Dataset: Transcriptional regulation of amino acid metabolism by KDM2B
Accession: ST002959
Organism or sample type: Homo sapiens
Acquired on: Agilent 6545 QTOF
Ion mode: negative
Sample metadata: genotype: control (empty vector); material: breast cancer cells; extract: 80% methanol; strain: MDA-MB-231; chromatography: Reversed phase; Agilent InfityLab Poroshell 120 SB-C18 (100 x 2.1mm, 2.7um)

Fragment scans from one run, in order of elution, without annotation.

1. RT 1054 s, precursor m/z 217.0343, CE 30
217.0329 100
172.0273 31
144.0316 11
171.0301 10
87.0051 7
86.0085 7
143.0347 3
200.0195 3
199.0223 2
174.0417 1
152.9959 1
197.0032 1
130.0167 1
176.9949 1
113.0042 1

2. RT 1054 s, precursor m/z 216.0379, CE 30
216.0385 100
171.0304 34
86.0085 12
143.0348 7
87.0052 6
199.0224 5
152.9959 4
170.0333 4
133.0091 3
85.0125 3
197.0032 3
198.0274 2
176.9971 2
203.2071 2

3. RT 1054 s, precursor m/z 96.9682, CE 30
78.9574 100
79.9563 3
72.9526 3
71.0844 3

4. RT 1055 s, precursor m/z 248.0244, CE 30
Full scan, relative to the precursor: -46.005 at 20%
202.0196 100
203.0146 70
174.0244 69
175.0193 63
102.9997 27
201.0220 22
220.0298 17
219.0269 15
173.0270 15
218.0311 14
112.9848 13
102.0036 12
221.0267 10
217.0329 9
131.0123 9
228.9901 8
209.0018 8
89.0034 8
184.0017 8
117.0162 8
116.0200 8
206.9875 7

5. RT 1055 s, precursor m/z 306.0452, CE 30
175.0191 100
174.0240 85
288.0334 65
287.0396 23
131.0120 22
289.0320 22
262.0391 14
130.0164 13
266.9862 12
173.0268 12
244.0293 11
263.0352 7
145.0285 7
234.1844 6
261.0397 6
245.0231 6
216.9904 6
218.0311 5
243.0308 5
246.9994 3
219.0269 3
181.0084 3

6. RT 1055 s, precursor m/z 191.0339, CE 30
102.9473 100
146.9375 31
58.9932 15
170.9857 7
87.9237 5
130.0157 5
103.9189 5
142.9910 3
111.0075 2

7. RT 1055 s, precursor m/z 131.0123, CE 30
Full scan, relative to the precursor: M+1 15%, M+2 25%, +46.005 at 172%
131.0123 100
72.9562 72
72.6451 68
51.2192 68
88.4469 66
61.4404 64
60.0449 59

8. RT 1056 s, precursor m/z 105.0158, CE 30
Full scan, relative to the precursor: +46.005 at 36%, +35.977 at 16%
71.4514 100
71.6184 53
81.8684 52

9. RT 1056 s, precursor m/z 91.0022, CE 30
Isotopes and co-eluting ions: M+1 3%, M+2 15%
72.5237 100
87.2969 57
51.3390 52

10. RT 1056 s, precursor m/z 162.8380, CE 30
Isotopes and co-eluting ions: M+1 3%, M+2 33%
162.8380 100
118.9918 28
142.9910 15
131.0123 11
92.9947 7
89.0034 6
71.9292 5
144.0314 4
130.0167 4
101.0219 3

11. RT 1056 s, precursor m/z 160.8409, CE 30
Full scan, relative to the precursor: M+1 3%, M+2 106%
160.8403 100
132.9802 13
105.0158 6
116.9274 6
131.9835 5
120.9890 4
131.0123 4
99.0434 3
87.0052 3
86.0085 2
156.2010 2
75.9083 2

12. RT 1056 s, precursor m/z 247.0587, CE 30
247.0580 100
202.0172 62
174.0242 50
201.0216 42
173.0274 33
218.0322 19
226.9916 17
219.0300 15
102.9997 14
217.0359 12
176.9971 11
102.0036 10
101.0209 10
220.0296 10
87.0052 9
130.9910 8
206.9875 7
115.0190 6
117.0150 5
130.0153 5
183.9993 4
156.0123 4

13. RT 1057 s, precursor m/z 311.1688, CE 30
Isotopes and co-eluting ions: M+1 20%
311.1696 100
74.0235 4
183.0114 1
70.9856 1
291.0103 1
250.9943 1
51.9143 1
54.0677 1
167.9848 1

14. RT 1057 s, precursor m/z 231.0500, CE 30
231.0515 100
86.0085 6
87.0052 4
115.9194 4
210.9993 3
190.9915 3
187.8708 3
70.8955 2
99.9243 2
100.0248 2
213.0402 2
102.0036 2
101.0209 2
130.0167 2
182.9855 2
199.0250 1
214.0347 1
143.9494 1
200.0194 1
186.9340 1
185.8743 1
116.9274 1

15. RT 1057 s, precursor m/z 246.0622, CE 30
246.0631 100
173.0270 28
201.0217 22
218.0322 16
219.0269 12
226.9918 11
180.9899 11
204.9881 11
102.0036 9
101.0209 8
130.9924 7
200.0248 7
217.0359 7
172.0318 7
87.0052 7
115.0202 6
178.9927 5
176.9971 5
224.9972 5
206.9875 5
130.0167 4
114.0229 3

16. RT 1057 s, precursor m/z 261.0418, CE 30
130.0166 100
131.0123 63
129.0198 27
218.0309 27
217.0327 16
261.0434 9
243.0307 9
244.0290 9
219.0267 3
216.0387 3

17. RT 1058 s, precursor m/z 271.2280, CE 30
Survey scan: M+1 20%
271.2295 100
225.2215 37
226.2255 5
59.0125 3
186.9970 2
250.9943 1
204.9881 1
231.0050 1
72.9562 1
190.9915 1
221.2200 1
155.1417 1
158.8317 1

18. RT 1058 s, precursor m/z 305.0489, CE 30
174.0242 100
175.0195 57
287.0394 55
288.0335 45
173.0273 34
130.0164 19
131.0121 19
262.0398 17
264.9924 15
261.0437 15
244.9830 14
244.0257 13
145.0285 12
234.1844 12
181.0061 10
286.0413 9
220.9830 7
243.0308 7
144.0314 6
216.9874 5
159.0426 5
278.8252 4

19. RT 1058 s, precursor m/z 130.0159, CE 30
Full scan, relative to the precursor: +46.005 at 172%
77.8349 100
53.0909 99
72.9508 98
84.9739 91
114.3562 90
76.7247 89
52.8886 87
77.5316 85

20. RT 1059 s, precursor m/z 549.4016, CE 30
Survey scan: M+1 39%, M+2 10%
503.3925 100
504.4013 38
326.2927 23
524.9965 22
355.2584 21

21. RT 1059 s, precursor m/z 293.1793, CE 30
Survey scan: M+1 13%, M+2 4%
293.1789 100
96.9584 13
131.0123 1
219.0269 1
232.9857 1
244.9830 1
252.9900 1
130.0167 1
272.9964 1
145.0285 1
92.9938 1
242.9877 1
165.8635 1
189.9642 1
228.8324 1
162.0427 1

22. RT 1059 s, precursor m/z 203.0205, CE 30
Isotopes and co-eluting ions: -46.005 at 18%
158.0108 100
157.0152 34
130.0167 21
129.0199 9

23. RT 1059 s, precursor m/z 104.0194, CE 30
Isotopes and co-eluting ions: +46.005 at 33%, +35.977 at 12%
71.9889 100
58.0236 53
65.8941 51

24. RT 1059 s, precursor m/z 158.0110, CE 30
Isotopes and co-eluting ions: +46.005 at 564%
131.0122 100
130.0165 98
158.0106 24
114.9874 10
129.0199 9
102.9879 8
92.9947 4
86.9921 4
112.0048 4
86.0085 3
113.0019 3
105.0158 2
89.0225 2

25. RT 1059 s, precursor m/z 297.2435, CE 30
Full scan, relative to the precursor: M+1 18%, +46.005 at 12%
297.2439 100
59.0125 45
225.2213 23
71.0124 10
253.2538 6
279.2319 4
256.9832 3
112.9837 3
237.2220 2
276.9927 2
68.9943 1
226.2250 1
228.9901 1

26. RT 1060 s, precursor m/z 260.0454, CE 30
130.0167 100
129.0199 57
131.0123 29
217.0359 26
243.0307 14
218.0312 10
216.0387 10
260.0464 8
242.0347 6
128.0238 4
154.9915 3
174.9974 3

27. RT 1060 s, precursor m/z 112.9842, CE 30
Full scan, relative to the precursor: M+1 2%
68.9942 100
112.9848 6
69.9865 3
91.1001 3

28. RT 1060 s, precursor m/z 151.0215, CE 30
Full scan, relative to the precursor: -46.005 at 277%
105.0158 100
131.0119 75
104.0196 18
92.9267 9
130.0167 9

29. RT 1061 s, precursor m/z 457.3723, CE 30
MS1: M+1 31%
457.3708 100
385.3158 60
331.2684 19
313.2577 17
386.3151 8
367.3064 8
295.2470 6
131.0152 2
314.2590 2
332.2716 2

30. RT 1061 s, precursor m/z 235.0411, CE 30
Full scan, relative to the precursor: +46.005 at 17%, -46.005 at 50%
102.9997 100
189.0360 39
89.0035 35
218.0311 28
102.0038 21
214.9944 20
69.9688 20
217.0328 17
188.0394 16
145.0285 15
131.0123 13
194.9863 10
174.0243 7
170.9857 7
159.0065 7
105.0158 5
151.0175 5
166.9917 5
191.0166 5
117.1099 4
175.0215 4
205.0299 4

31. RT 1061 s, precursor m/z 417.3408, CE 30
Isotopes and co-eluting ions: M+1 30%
149.0278 100
345.2495 50
356.9794 40
376.9809 37
272.9964 32
371.0466 21
216.8904 20
226.9951 20
183.7912 19

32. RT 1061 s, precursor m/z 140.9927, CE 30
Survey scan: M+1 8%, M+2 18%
105.4099 100
89.8383 97

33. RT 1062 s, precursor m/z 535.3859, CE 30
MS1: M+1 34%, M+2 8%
489.3793 100
490.3857 19
94.9787 17
122.9734 4
162.1543 3
50.9284 3
234.9682 3
107.0266 3
253.3110 3

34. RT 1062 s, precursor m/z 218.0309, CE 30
218.0311 100
173.0226 22
172.0275 21
144.0315 8
87.0051 8
145.0284 8
200.0194 3
86.0086 3
171.0303 2
143.0348 2
201.0159 1
198.9984 1
129.0198 1
88.0075 1
189.0216 1
99.9243 1
135.0057 1

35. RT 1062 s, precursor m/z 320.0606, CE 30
175.0194 100
302.0509 91
174.0226 75
189.0367 62
188.0394 57
131.0123 50
288.0339 38
301.0521 35
276.0550 30
130.0153 24
289.0334 23
303.0438 23
214.9943 20
240.9918 18
194.9863 16
258.0415 15
216.9905 15
236.9934 14
278.9842 14
298.9918 13
86.8668 12
51.0676 11

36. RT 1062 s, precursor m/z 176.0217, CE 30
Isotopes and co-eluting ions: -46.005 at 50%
146.9608 100
113.0009 44
92.9945 43
131.0129 33
130.0153 32
176.0223 32
118.9648 10
160.9758 9
144.0330 8
65.9535 6

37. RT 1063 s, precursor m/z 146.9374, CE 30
71.6799 100
102.9472 62
52.1693 45
80.2549 45
133.2524 45
65.1276 42
60.5887 40
54.0360 40
52.3025 38

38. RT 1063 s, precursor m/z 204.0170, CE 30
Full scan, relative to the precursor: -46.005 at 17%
158.0108 100
159.0083 91
130.0167 22
131.0123 21
157.0153 12
129.0200 3
160.0270 2

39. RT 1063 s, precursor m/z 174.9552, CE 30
146.9592 100
154.9915 13
174.9554 12
118.9648 10
160.9758 9
111.0053 7
130.0167 5
129.0199 4
147.9648 3
146.0108 3
86.0085 3
130.8730 3
132.9800 2

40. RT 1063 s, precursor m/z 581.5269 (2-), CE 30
168.9618 100
535.5236 46
170.8480 10
549.3506 10
416.9953 9
298.3015 9
914.3229 9
130.8745 9
163.8737 9
889.6085 8
110.8402 8
96.1065 8
295.8441 8
314.4969 8
157.7117 8
210.6973 8
376.8837 7
121.1368 7

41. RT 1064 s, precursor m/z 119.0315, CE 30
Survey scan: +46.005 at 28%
106.4951 100
97.5058 100
116.2539 100
55.2547 96

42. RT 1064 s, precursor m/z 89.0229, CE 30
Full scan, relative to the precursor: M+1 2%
89.0232 100
74.8629 13

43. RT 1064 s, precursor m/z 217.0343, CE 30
217.0329 100
172.0274 33
144.0316 11
171.0305 10
86.0085 6
87.0049 5
143.0345 3
200.0194 3
199.0250 2
152.9959 2
174.0417 1
197.0032 1
133.0091 1
131.0123 1
176.9971 1
85.0125 1
113.0031 1

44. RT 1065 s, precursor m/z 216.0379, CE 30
216.0386 100
171.0302 36
86.0085 12
143.0349 10
199.0224 7
152.9959 6
87.0052 6
133.0091 6
85.0125 4
197.0032 4
170.0333 4
198.0274 3

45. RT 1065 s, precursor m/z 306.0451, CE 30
175.0192 100
174.0241 96
288.0335 66
287.0389 28
289.0326 24
131.0121 23
266.9872 19
130.0155 17
262.0384 16
244.0293 13
173.0270 13
145.0285 8
234.1879 7
218.0311 7
264.9924 6
263.0352 6
261.0437 6
245.0231 5
217.0359 5
220.9830 5
243.0344 4
192.1131 4

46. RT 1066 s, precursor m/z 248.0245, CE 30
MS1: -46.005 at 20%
202.0197 100
174.0242 80
203.0146 76
175.0192 55
102.9999 23
201.0213 20
112.9848 20
218.0307 18
220.0296 14
219.0269 14
102.0036 14
228.9901 13
173.0270 13
117.0162 9
184.0017 9
206.9875 8
209.0018 8
221.0267 7
176.9971 7
217.0359 7
226.9951 7
156.0123 6

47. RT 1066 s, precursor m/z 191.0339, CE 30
102.9473 100
146.9373 30
58.9932 17
170.9858 6
87.9239 5
130.0155 5
103.9190 3
111.0075 3
160.8403 2
105.0158 2

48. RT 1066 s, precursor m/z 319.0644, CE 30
174.0242 100
301.0508 88
175.0193 70
214.9943 67
278.9886 57
188.0394 57
287.0396 54
298.9918 50
130.0167 49
173.0270 45
302.0505 43
189.0364 43
194.9863 32
258.0415 26
187.0431 26
232.9858 23
245.0231 22
288.0339 22
131.0123 19
92.9139 18
72.9538 18

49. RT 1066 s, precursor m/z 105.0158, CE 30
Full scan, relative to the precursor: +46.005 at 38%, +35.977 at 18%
71.5006 100
75.3345 42
92.9607 41
70.5632 38
87.5590 37
50.8004 35

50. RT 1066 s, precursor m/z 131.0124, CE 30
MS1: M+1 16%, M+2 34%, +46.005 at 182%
70.5654 100
131.0123 58
60.8463 38
60.9956 35
52.0141 33
55.2466 31

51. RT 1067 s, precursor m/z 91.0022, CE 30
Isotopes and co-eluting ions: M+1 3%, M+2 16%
65.5127 100
62.5745 87

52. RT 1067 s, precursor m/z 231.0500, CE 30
231.0515 100
87.0051 7
86.0085 6
210.9993 5
99.9243 4
190.9915 4
100.0248 4
115.9194 3
70.9828 3
101.0209 2
214.0376 2
200.0194 2
144.9225 2
116.9274 1
187.8708 1
182.9855 1
127.0182 1
102.0036 1
130.9924 1

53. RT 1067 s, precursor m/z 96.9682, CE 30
78.9574 100
79.9557 3
58.9545 3
93.8934 3

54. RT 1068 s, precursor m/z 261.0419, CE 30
130.0166 100
131.0123 60
129.0198 25
218.0311 24
217.0331 16
261.0396 10
243.0311 10
244.0258 8
219.0273 4
216.0391 2

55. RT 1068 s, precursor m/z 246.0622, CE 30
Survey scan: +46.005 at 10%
246.0631 100
201.0215 19
173.0269 18
204.9884 14
218.0311 13
180.9876 11
176.9971 10
200.0221 8
226.9918 8
115.0190 7
219.0300 7
130.9910 7
101.0209 6
87.0052 5
172.0296 5
102.0036 5
224.9972 4
206.9875 4
198.9984 3
217.0329 3
242.9230 3
100.0248 3

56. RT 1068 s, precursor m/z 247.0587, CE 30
247.0583 100
202.0199 69
174.0241 47
201.0216 43
173.0268 35
219.0300 17
102.0036 15
218.0311 15
226.9951 14
102.9997 13
206.9875 13
101.0209 12
115.0190 12
220.0296 11
176.9971 11
87.0052 10
217.0359 7
130.9924 6
184.0017 6
116.0200 5
178.9905 5
130.0167 5

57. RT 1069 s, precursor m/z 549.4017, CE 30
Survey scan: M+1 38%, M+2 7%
503.3936 100
504.3905 21
471.8250 20
384.9860 20
426.3075 19
100.0638 18
137.8992 17
51.9675 17
179.8132 16
283.9240 16

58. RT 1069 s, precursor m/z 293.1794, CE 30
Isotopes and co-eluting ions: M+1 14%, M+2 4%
293.1789 100
96.9584 16
131.0125 2
130.0153 1
219.0269 1
232.9824 1
247.0215 1

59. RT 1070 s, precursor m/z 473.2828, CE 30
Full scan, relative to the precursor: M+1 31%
473.2864 100
328.9814 2
348.9913 1
272.8297 1
222.0965 1

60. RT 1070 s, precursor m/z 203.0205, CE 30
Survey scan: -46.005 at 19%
158.0108 100
157.0152 34
130.0167 19
129.0198 8
160.0269 2
